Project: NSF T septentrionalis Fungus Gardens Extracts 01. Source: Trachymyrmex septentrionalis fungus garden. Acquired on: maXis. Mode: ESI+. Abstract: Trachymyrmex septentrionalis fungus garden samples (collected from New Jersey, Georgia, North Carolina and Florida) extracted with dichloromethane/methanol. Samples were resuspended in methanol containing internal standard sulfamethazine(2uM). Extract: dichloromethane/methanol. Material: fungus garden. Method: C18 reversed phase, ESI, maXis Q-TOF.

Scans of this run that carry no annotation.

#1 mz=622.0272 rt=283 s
171.9330[88],
256.0550[96],
331.9573[89],
345.1542[81],
393.9789[89],
394.9563[70],
398.1780[148],
475.9899[73],
477.9879[121],
483.0381[91],
497.0014[70],
506.8125[89],
540.0054[75],
540.9993[104],
555.0428[72],
558.2381[75],
590.2736[72],
622.0291[1000]

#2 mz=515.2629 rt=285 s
247.0683[160],
270.8743[163],
271.2407[158],
283.1300[137],
298.9355[168],
334.9577[193],
343.1375[130],
343.1983[179],
349.1678[142],
365.9922[149],
373.1664[154],
417.2616[146],
434.7162[167],
449.0245[139],
451.2608[137],
489.0692[163],
497.3134[144],
515.2643[1000]

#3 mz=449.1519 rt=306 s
218.0089[110],
227.0440[176],
236.9640[127],
236.9850[155],
250.8590[98],
275.0940[129],
280.9706[117],
283.1113[116],
287.0989[98],
297.0345[119],
316.1321[140],
331.1394[105],
337.0211[1000],
337.0576[94],
337.2107[93],
393.0863[569],
394.0916[147],
397.0073[117]

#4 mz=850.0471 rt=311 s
398.9701[88],
449.0764[53],
453.0785[59],
572.1523[55],
592.5406[64],
641.0424[82],
655.1263[76],
667.1550[59],
670.1719[52],
673.0671[58],
694.9556[53],
698.8027[58],
703.3445[64],
808.0082[1000],
809.0098[127],
810.0102[120],
811.9094[56],
820.7409[53]

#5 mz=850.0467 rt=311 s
184.0606[67],
286.9982[63],
315.9373[84],
448.0601[77],
504.1433[92],
525.0731[77],
558.9575[73],
562.8698[63],
575.5093[84],
589.9835[61],
614.8218[73],
616.5750[67],
676.9594[64],
694.9672[63],
711.5201[96],
808.0037[1000],
809.0032[267],
810.0046[104]

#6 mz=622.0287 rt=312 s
191.1178[78],
248.8105[88],
308.9265[114],
349.0172[113],
352.0179[86],
357.2250[147],
367.0221[98],
413.9670[125],
423.6581[124],
445.2864[99],
446.1256[99],
465.1417[123],
538.0214[79],
555.3606[121],
558.0138[141],
563.0795[92],
580.9708[86],
622.0308[1000]

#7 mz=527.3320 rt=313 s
187.1130[130],
217.0576[125],
243.0576[160],
287.1094[155],
320.9562[107],
331.1290[149],
336.1082[137],
343.0623[155],
343.9237[119],
368.8627[111],
399.0270[107],
404.4933[135],
430.2130[117],
431.1718[122],
454.8699[109],
455.2614[120],
461.2465[124],
527.3306[1000]

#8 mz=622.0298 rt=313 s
184.0775[76],
209.1157[90],
305.1815[79],
311.9433[70],
378.2567[77],
403.9785[78],
450.8233[71],
455.9839[84],
464.8958[67],
475.9921[91],
477.9887[69],
493.1463[73],
494.9977[94],
510.9462[66],
540.0046[186],
540.0406[68],
562.2654[81],
622.0284[1000]

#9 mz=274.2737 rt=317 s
180.9778[36],
195.1165[31],
212.2372[36],
220.9116[40],
230.2473[54],
254.2389[29],
256.2624[151],
257.2671[92],
274.2718[1000]

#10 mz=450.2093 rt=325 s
188.1479[204],
196.1399[124],
212.9872[172],
222.0521[139],
227.1737[117],
259.0722[114],
281.9845[114],
292.0649[124],
305.0221[157],
316.9912[158],
321.2076[124],
330.1760[206],
331.1763[167],
335.0007[141],
337.0966[123],
390.1864[1000],
391.1847[135],
403.2404[121]

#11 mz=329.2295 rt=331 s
164.9875[163],
176.0314[116],
197.1316[189],
216.1315[117],
233.0761[49],
264.0244[116],
313.2077[222],
329.2335[1000]

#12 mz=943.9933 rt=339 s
232.1337[133],
320.3900[170],
322.8667[195],
423.0988[148],
431.1251[143],
433.1170[173],
469.8713[177],
671.3780[112],
700.1943[112],
746.2507[138],
760.0262[120],
775.0428[128],
808.2496[117],
848.3455[128],
852.9440[138],
885.9696[152],
910.3433[125],
944.0004[1000]

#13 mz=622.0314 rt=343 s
209.1174[101],
215.1049[110],
270.9803[101],
309.1776[111],
342.0504[111],
352.1734[111],
393.9724[97],
401.0719[108],
457.1260[125],
469.0417[101],
471.1831[97],
512.9432[100],
531.1165[166],
540.2242[124],
540.9578[128],
545.1840[117],
585.8105[114],
622.0277[1000]

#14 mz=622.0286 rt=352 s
240.1722[70],
258.0471[75],
261.1622[124],
303.0692[86],
431.0419[96],
431.3438[78],
438.1877[73],
453.3435[75],
499.4709[80],
507.2201[73],
518.2511[104],
562.2618[487],
563.2820[149],
564.2769[73],
570.2112[71],
619.2036[73],
620.4216[73],
622.0297[1000]

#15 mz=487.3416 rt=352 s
177.1638[149],
187.1468[332],
205.1592[124],
215.1428[185],
233.1570[161],
235.1697[162],
236.1697[133],
253.1748[111],
273.1841[131],
405.3134[127],
406.3208[120],
423.3206[111],
433.3025[177],
441.3421[248],
451.3202[689],
452.3265[217],
469.3282[197],
487.3462[1000]

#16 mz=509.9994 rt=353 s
264.2057[878],
287.9603[670],
335.2364[670],
341.2021[618],
386.4703[757],
386.9782[974],
392.8847[731],
402.9018[852],
413.2403[644],
424.0194[618],
424.4702[1000],
437.3457[731],
445.3034[696],
468.3622[626],
475.2564[722],
483.2843[809],
483.3434[817],
484.2487[704]

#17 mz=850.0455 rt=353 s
233.0571[69],
350.2203[57],
355.0817[76],
377.2167[59],
380.2364[83],
400.1800[83],
437.1974[540],
458.2138[57],
491.7917[102],
509.3157[56],
562.1808[66],
575.5051[109],
622.3120[59],
707.5013[61],
775.1367[61],
807.9982[1000],
808.0715[106],
808.9993[203]

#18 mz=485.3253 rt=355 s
195.1368[56],
215.1416[54],
228.0088[54],
229.1899[62],
231.1836[77],
250.8833[53],
251.1816[56],
293.0146[51],
301.8844[67],
327.1892[60],
345.9680[59],
418.1103[61],
431.2941[50],
449.2961[98],
451.3248[61],
467.3089[218],
468.3235[78],
485.3291[1000]

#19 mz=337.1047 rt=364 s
205.0516[153],
211.1423[108],
256.2637[61],
267.0627[105],
267.1277[127],
284.1925[89],
286.0662[77],
291.1527[109],
319.1919[83],
335.1921[55],
337.1050[1000]

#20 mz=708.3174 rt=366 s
184.9799[124],
219.0284[108],
266.1843[183],
268.0049[119],
367.2441[108],
378.9875[138],
395.1147[190],
396.1110[127],
420.1014[116],
496.9143[138],
531.0582[105],
535.0936[177],
579.9725[127],
588.2819[173],
624.9633[115],
648.2980[1000],
649.2889[106],
708.3226[295]

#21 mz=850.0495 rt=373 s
263.2281[49],
343.0106[55],
363.2293[47],
438.1621[67],
441.7357[59],
443.3402[54],
518.1537[53],
556.6677[47],
563.9724[54],
593.7765[55],
652.2029[58],
722.2339[50],
731.1359[67],
745.0526[106],
789.2846[55],
792.8851[52],
807.9981[1000],
808.9984[139]

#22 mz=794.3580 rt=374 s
183.1163[127],
252.0049[124],
254.1015[93],
276.1811[85],
280.8666[122],
292.2083[147],
293.2178[124],
327.1707[105],
385.1599[89],
412.6732[100],
536.1281[99],
542.3418[106],
599.1508[111],
614.2805[92],
659.0670[86],
670.7756[92],
734.3430[610],
794.3554[1000]

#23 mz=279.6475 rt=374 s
184.0772[482],
196.0612[357],
206.9740[528],
210.9883[409],
217.1232[606],
217.8694[502],
218.1258[508],
228.9322[342],
228.9807[404],
233.0682[539],
234.0617[389],
235.2061[502],
240.0333[357],
240.1027[1000],
241.1054[622],
246.1406[373],
248.9618[316],
251.0276[357]

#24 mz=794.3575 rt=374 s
254.9855[156],
292.2036[274],
308.0587[152],
334.0233[170],
377.0285[123],
381.2520[134],
405.8982[114],
546.1814[125],
554.2635[125],
605.0406[119],
617.2156[137],
627.5298[123],
646.3115[128],
729.0237[119],
734.3413[662],
735.3257[253],
757.0440[131],
794.3512[1000]

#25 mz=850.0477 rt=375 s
383.0900[88],
440.4112[96],
477.1984[82],
513.1469[74],
542.3239[147],
543.0334[76],
575.4886[118],
636.0554[97],
695.2599[73],
723.2491[79],
725.2247[76],
739.2955[98],
747.4586[87],
752.6285[85],
793.0399[80],
807.9982[1000],
809.0016[215],
810.0009[107]

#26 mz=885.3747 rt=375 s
217.1143[165],
291.0012[136],
337.1998[127],
364.1232[165],
377.1505[127],
533.9913[160],
535.5983[176],
546.4378[136],
563.3351[157],
664.1763[129],
705.3331[139],
762.2629[151],
825.3516[281],
826.3610[194],
857.3845[165],
874.4738[126],
883.3655[129],
885.3759[1000]

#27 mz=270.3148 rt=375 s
266.8968[50],
270.3174[1000]

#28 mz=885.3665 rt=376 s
399.3284[220],
436.0040[215],
506.2722[146],
517.0137[177],
520.3293[197],
529.6194[137],
541.9337[220],
542.3178[157],
573.1703[137],
603.2314[135],
603.7866[164],
637.1946[151],
725.0281[137],
729.0236[175],
777.2193[166],
825.3516[705],
835.1108[178],
885.3731[1000]

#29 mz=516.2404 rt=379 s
184.0728[1000],
238.8578[70],
258.1052[88],
295.9426[58],
317.9188[62],
322.8817[47],
324.9142[79],
337.2793[47],
345.1995[67],
389.2622[57],
402.1837[63],
438.3008[66],
443.2766[54],
455.1868[56],
473.1959[96],
474.1943[77],
497.3314[87],
502.3160[102]

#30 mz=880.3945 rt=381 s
286.9890[84],
313.2704[88],
323.2130[93],
325.2766[97],
345.0143[84],
354.0743[84],
378.2460[143],
379.2469[113],
440.7878[90],
473.2225[90],
518.3197[94],
521.6771[91],
760.3461[116],
761.3534[113],
820.3691[194],
822.3760[90],
845.0834[85],
880.3928[1000]

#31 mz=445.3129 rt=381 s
295.1825[87],
316.2234[94],
335.2148[92],
337.2096[78],
347.1166[65],
349.1641[71],
361.1651[109],
367.1085[59],
386.2320[55],
388.9345[59],
391.3715[62],
445.3105[1000]

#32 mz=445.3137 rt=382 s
184.0792[160],
189.1606[147],
203.1470[124],
207.0557[113],
240.1496[170],
240.1700[137],
266.9771[110],
281.1940[113],
284.9813[89],
299.1058[92],
304.2693[119],
319.8386[94],
327.1771[92],
329.8061[154],
340.2687[129],
413.3401[92],
425.3107[97],
445.3139[1000]

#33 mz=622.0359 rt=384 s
179.0811[77],
184.0773[67],
241.1957[85],
252.9352[63],
300.2548[69],
308.0108[81],
311.1993[63],
332.2948[66],
340.0102[62],
349.0665[83],
404.9061[65],
409.2150[66],
413.9893[104],
444.9054[94],
501.2217[63],
540.0049[159],
558.0500[66],
622.0290[1000]

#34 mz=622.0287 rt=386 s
209.0667[118],
272.1183[93],
317.1689[98],
390.9529[119],
405.2279[98],
437.9730[140],
475.9913[163],
488.9018[79],
500.9299[90],
519.0848[106],
540.0120[266],
541.8906[88],
547.2742[115],
547.3087[81],
562.2628[81],
574.4020[85],
619.2861[128],
622.0315[1000]

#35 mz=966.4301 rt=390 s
206.0343[182],
335.0256[191],
452.1194[194],
464.2870[185],
465.2862[201],
603.1898[263],
655.9932[151],
699.1522[207],
743.4140[198],
753.0840[156],
800.4319[161],
906.4047[238],
907.4118[191],
909.4374[176],
922.0204[178],
923.0276[198],
964.6569[171],
966.4410[1000]

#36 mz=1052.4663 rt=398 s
241.1509[113],
242.1439[135],
250.0726[113],
431.2696[122],
484.1434[155],
575.1843[111],
680.3383[121],
767.0864[141],
795.6175[113],
804.8361[119],
840.9211[120],
842.9868[142],
890.5455[142],
909.2274[165],
922.0120[164],
922.0446[155],
992.4318[160],
1052.4801[1000]

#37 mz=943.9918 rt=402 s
294.1436[46],
391.1350[48],
471.3460[1000],
472.3514[324],
473.2021[94],
473.3498[139],
524.2202[43],
545.9697[42],
630.7896[44],
704.9651[41],
736.2405[43],
740.2338[49],
771.0864[49],
792.7987[41],
816.4002[61],
886.9105[44],
915.1263[45],
943.9816[194]

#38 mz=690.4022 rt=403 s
211.0512[116],
221.0771[118],
333.1826[104],
337.1021[116],
340.9815[117],
374.1528[94],
378.6505[104],
415.0909[95],
485.2647[133],
512.3396[114],
575.5001[112],
577.3190[168],
597.4934[94],
628.3589[113],
638.3807[104],
655.3126[108],
672.3893[126],
690.3997[1000]

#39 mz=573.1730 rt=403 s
192.0900[103],
258.8350[103],
295.1541[88],
302.1470[92],
314.0020[93],
381.0935[129],
395.2003[94],
411.2072[86],
493.3135[96],
495.2584[101],
511.3017[120],
523.3165[103],
529.3159[143],
545.3251[116],
547.3262[188],
548.3317[86],
549.3389[151],
573.1740[1000]

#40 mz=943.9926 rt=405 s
191.1752[136],
203.1782[217],
205.1630[360],
207.1754[169],
249.1873[146],
391.3585[139],
409.3479[1000],
410.3472[240],
427.3666[284],
428.3641[237],
437.3389[231],
455.3492[138],
456.3511[168],
467.2036[143],
471.1837[146],
471.3403[186],
473.2855[146],
495.3450[213]

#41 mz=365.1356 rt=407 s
181.1022[77],
184.8288[107],
246.1280[90],
254.9754[61],
284.2864[124],
289.1471[68],
308.1557[70],
317.1414[93],
321.2017[86],
327.2180[70],
363.2978[46],
365.1382[1000]

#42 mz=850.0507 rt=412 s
320.0468[62],
336.0263[89],
364.2152[61],
365.1393[149],
445.9965[58],
447.9645[63],
541.3485[92],
548.7834[82],
576.9659[71],
591.5350[119],
728.2821[67],
728.9683[72],
729.0923[64],
781.1627[64],
807.9958[1000],
808.9860[63],
809.0190[62],
821.0812[72]

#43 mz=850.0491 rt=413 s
175.0973[81],
184.0777[214],
261.1861[96],
299.2587[105],
300.2976[89],
337.1303[86],
505.1558[84],
510.2482[71],
527.1229[97],
556.2430[83],
572.7435[74],
575.4969[101],
622.2427[94],
742.0176[96],
807.9962[1000],
808.9989[244],
816.3424[101],
840.0249[88]

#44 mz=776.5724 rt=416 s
177.1238[772],
184.0789[1000],
219.1155[415],
280.1679[383],
326.2719[378],
339.1947[521],
341.2061[389],
369.1805[378],
407.8751[447],
420.9305[447],
470.2480[516],
548.3360[442],
578.4467[383],
591.3566[766],
603.5241[862],
604.6727[436],
639.3596[447],
716.4744[420]

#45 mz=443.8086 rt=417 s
183.1143[561],
201.1673[1000],
215.1773[561],
223.1429[765],
229.1255[500],
231.2087[704],
251.0802[582],
255.1835[684],
262.1842[551],
283.1675[704],
285.2662[582],
300.9343[959],
337.2011[908],
355.1960[653],
384.1875[582],
410.2456[694],
423.0019[765],
441.3384[786]

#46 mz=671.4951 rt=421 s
183.0825[216],
205.0177[201],
231.1707[710],
240.0925[385],
266.2077[1000],
267.2127[436],
274.1472[212],
325.2516[419],
335.2390[483],
353.2426[384],
404.2569[237],
412.2779[226],
422.2543[320],
440.2727[637],
457.3044[258],
499.8716[293],
504.3196[212],
511.3441[310]

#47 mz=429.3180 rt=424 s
260.8951[123],
261.0678[130],
264.7882[132],
273.2204[65],
297.9906[152],
304.0759[75],
324.2339[136],
355.2300[100],
377.0193[119],
383.9737[138],
402.2797[77],
429.3176[1000]

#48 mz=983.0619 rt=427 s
240.1381[105],
285.2428[94],
325.2755[86],
462.2142[94],
475.2257[197],
492.4932[111],
553.8008[114],
557.2369[118],
678.0007[85],
692.1790[114],
717.0378[113],
780.4744[120],
863.1102[99],
883.3401[114],
911.4692[112],
922.0068[1000],
923.0160[110],
924.0168[92]

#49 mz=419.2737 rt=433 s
173.0771[69],
184.8396[100],
197.0858[63],
203.1452[79],
247.1108[70],
293.1355[129],
308.9572[81],
311.8684[71],
332.1386[79],
337.2065[63],
339.1670[85],
357.1659[76],
361.2717[87],
362.2371[77],
393.1959[73],
400.2956[81],
402.2258[58],
419.2766[1000]

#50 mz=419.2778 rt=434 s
213.0885[135],
247.9708[98],
258.9750[98],
264.1323[118],
268.1011[140],
315.1501[84],
339.0791[121],
339.1581[82],
339.2201[100],
375.1856[70],
375.3401[137],
393.1921[137],
394.1913[156],
395.2025[133],
397.1779[104],
401.3891[93],
419.2789[1000]

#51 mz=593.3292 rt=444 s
184.0794[67],
213.0775[71],
233.0250[119],
255.1455[75],
268.9724[93],
282.2868[138],
285.0145[105],
334.1988[96],
358.9201[138],
373.2257[92],
383.2418[89],
386.8034[72],
389.3704[107],
457.3225[70],
503.2127[134],
529.3206[98],
533.1707[76],
593.3264[1000]

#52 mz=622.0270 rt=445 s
192.1765[160],
201.1711[120],
237.2327[111],
264.1676[123],
319.1870[117],
357.0156[161],
364.9518[131],
380.2425[111],
393.9584[131],
477.9804[140],
478.9895[125],
506.2615[163],
530.3600[122],
540.0003[160],
544.3563[175],
619.4407[359],
620.4368[285],
622.0242[1000]

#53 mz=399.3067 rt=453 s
213.0417[73],
215.1761[98],
297.2453[178],
319.1893[153],
320.1907[87],
337.2033[230],
341.2081[143],
345.1564[66],
349.1111[45],
359.2457[76],
379.3177[142],
384.3295[72],
394.1689[60],
399.3069[1000]

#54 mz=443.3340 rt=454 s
202.0918[76],
223.1049[59],
228.1082[62],
251.1021[45],
253.0433[53],
275.1491[62],
284.2378[49],
307.2007[50],
311.1264[92],
338.2078[63],
339.2259[102],
341.3291[76],
361.2307[47],
387.2604[81],
392.3374[58],
424.3511[47],
441.2938[61],
443.3343[1000]

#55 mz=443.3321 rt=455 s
175.0119[151],
191.1466[71],
197.1281[59],
238.0340[75],
255.0885[62],
283.2552[71],
295.0369[45],
315.0952[44],
331.1317[68],
333.9510[61],
355.2138[80],
357.1162[87],
401.3013[40],
409.3483[51],
427.3234[55],
441.3305[70],
443.3353[1000]

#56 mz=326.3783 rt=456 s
186.2241[218],
202.1204[141],
265.0777[58],
326.3757[1000]

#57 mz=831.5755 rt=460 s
207.1765[103],
301.2121[84],
317.2012[148],
373.0963[86],
377.2313[1000],
378.2294[215],
477.3391[170],
478.3202[114],
491.1742[95],
573.4791[122],
575.4976[249],
575.5653[116],
576.2529[128],
717.4334[88],
725.2219[83],
798.5045[91],
828.9845[101],
829.5014[112]

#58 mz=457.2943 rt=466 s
187.1118[102],
189.1620[82],
202.1719[105],
203.1863[287],
203.2242[104],
215.1096[92],
217.0713[90],
243.2204[115],
245.1522[93],
257.1739[110],
264.8668[92],
294.1764[85],
347.1749[80],
380.3019[90],
398.2939[95],
402.9538[97],
441.2955[84],
457.2910[1000]

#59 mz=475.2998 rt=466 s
175.1491[124],
179.0712[121],
181.0989[124],
213.0810[123],
233.2189[143],
247.1044[114],
251.0432[489],
253.8837[130],
270.0610[124],
278.1352[140],
281.1886[111],
307.1099[1000],
308.1154[274],
313.2162[124],
340.9756[116],
363.1705[438],
364.1697[229],
473.2184[107]

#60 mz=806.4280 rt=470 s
256.9590[260],
268.8892[289],
294.1873[240],
312.2017[286],
337.2818[422],
372.2219[367],
390.2343[257],
465.2396[250],
492.2766[286],
502.6571[360],
512.9302[257],
567.3149[244],
572.3174[279],
602.5094[247],
746.4130[334],
768.0049[250],
804.6131[302],
806.4374[1000]

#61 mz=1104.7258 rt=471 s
337.1209[129],
481.2540[129],
493.3503[155],
497.2742[145],
504.2701[128],
539.4789[150],
547.2107[133],
625.8336[137],
649.1362[145],
664.6249[238],
667.6663[117],
680.6151[228],
682.6279[1000],
683.6353[435],
690.8193[131],
931.5194[141],
951.8918[168],
1032.5640[150]

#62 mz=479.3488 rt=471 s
208.0423[126],
223.0613[209],
223.0982[119],
225.0452[491],
226.0389[215],
229.0012[126],
281.0482[323],
285.0218[170],
285.1772[106],
299.0597[750],
299.1419[135],
300.0648[262],
344.0466[154],
392.3094[119],
423.3696[128],
441.3579[152],
477.3446[305],
479.3493[1000]

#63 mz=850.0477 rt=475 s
184.0744[189],
185.0776[93],
301.1487[86],
313.2732[71],
468.2749[102],
573.4811[98],
574.4830[65],
575.5175[95],
576.5012[216],
577.2473[68],
589.5438[72],
591.5539[103],
807.9899[1000],
809.0172[133],
809.9941[123],
810.0790[97],
847.5018[72],
848.5237[101]

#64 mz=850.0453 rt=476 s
249.1898[83],
283.0139[123],
324.1977[103],
337.1590[98],
342.1332[103],
395.1953[88],
575.5001[271],
576.4998[93],
577.5197[89],
590.5134[83],
642.3710[96],
646.2823[100],
808.0013[1000],
809.0048[118],
810.0028[137],
826.9861[102],
834.5018[80],
848.4717[112]

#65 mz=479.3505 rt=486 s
184.0822[150],
248.9439[60],
263.0922[43],
290.9382[107],
301.2813[64],
339.2539[92],
376.2472[78],
387.2952[67],
390.4692[52],
408.4069[67],
436.3452[75],
462.1968[98],
463.5050[62],
475.4857[44],
477.3255[417],
479.3532[1000]

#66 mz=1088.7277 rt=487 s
312.1464[100],
320.2069[94],
411.3585[90],
427.3963[102],
507.4376[90],
536.4698[97],
664.6175[102],
666.6334[1000],
666.6742[264],
667.6399[489],
721.3618[107],
789.5160[96],
853.2714[93],
898.5123[100],
959.3760[102],
1004.9575[110],
1010.9777[94],
1086.7311[96]

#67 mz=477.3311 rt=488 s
205.1584[829],
211.1474[546],
225.0430[667],
247.1582[576],
253.0899[1000],
259.2401[838],
288.0785[1000],
299.0811[808],
303.3053[546],
324.9221[616],
337.2041[778],
338.3200[354],
372.1776[889],
378.1591[495],
393.0532[333],
443.4708[899],
460.3840[465],
475.2210[808]

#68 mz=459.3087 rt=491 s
177.0959[41],
191.1795[31],
203.1802[37],
211.0871[33],
231.2103[38],
238.1487[64],
260.2414[41],
277.2386[40],
339.2842[35],
403.0608[27],
410.3704[41],
421.3457[106],
424.5106[46],
440.3562[31],
457.2193[17],
457.3117[32],
457.3665[233],
459.3066[1000]

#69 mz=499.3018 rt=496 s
181.1287[100],
184.0726[103],
202.1078[108],
208.1468[112],
211.1671[158],
234.0196[87],
236.1291[245],
277.1435[96],
306.0307[107],
329.0815[73],
343.2409[117],
369.1628[86],
441.0029[95],
479.2151[61],
484.2354[71],
496.4292[100],
497.3569[125],
499.3022[1000]

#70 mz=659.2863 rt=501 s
267.1306[20],
313.2766[18],
341.1638[18],
358.2064[19],
468.3686[22],
527.1985[26],
564.4920[33],
576.3846[21],
582.2498[20],
583.2497[70],
584.2505[37],
601.0106[21],
620.4703[21],
627.8942[19],
636.2874[23],
656.6262[19],
657.4090[65],
659.2886[1000]

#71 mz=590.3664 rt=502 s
216.1372[222],
217.1259[127],
244.1344[251],
262.1393[190],
281.1544[133],
418.2234[133],
419.2278[120],
431.2009[107],
434.2469[114],
476.2197[147],
476.2769[159],
478.2364[141],
478.2733[102],
530.3466[316],
533.2563[1000],
534.2685[264],
565.2514[111],
590.3660[805]

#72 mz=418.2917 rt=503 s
207.0808[108],
247.2438[199],
257.1100[99],
266.1040[94],
279.1093[82],
305.1488[121],
306.1647[129],
321.0161[126],
359.0359[82],
392.2772[102],
403.3330[82],
418.2904[1000]

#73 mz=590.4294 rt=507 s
175.0119[264],
229.1475[356],
280.1531[807],
298.1641[222],
347.2166[335],
353.1987[285],
419.2234[243],
438.2224[249],
493.3825[220],
530.3425[1000],
531.3428[403],
545.3148[225],
569.5367[525],
570.5349[560],
587.3809[214],
588.3576[288],
588.4159[341],
590.4301[214]

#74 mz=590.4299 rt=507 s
176.1353[453],
234.1487[462],
251.1841[458],
280.1530[1000],
313.2998[486],
334.2026[425],
349.2354[486],
362.1757[472],
419.2532[453],
529.3312[778],
530.3592[684],
532.3483[542],
533.2537[688],
533.3665[533],
534.2563[750],
569.5240[943],
570.5335[613],
588.3575[925]
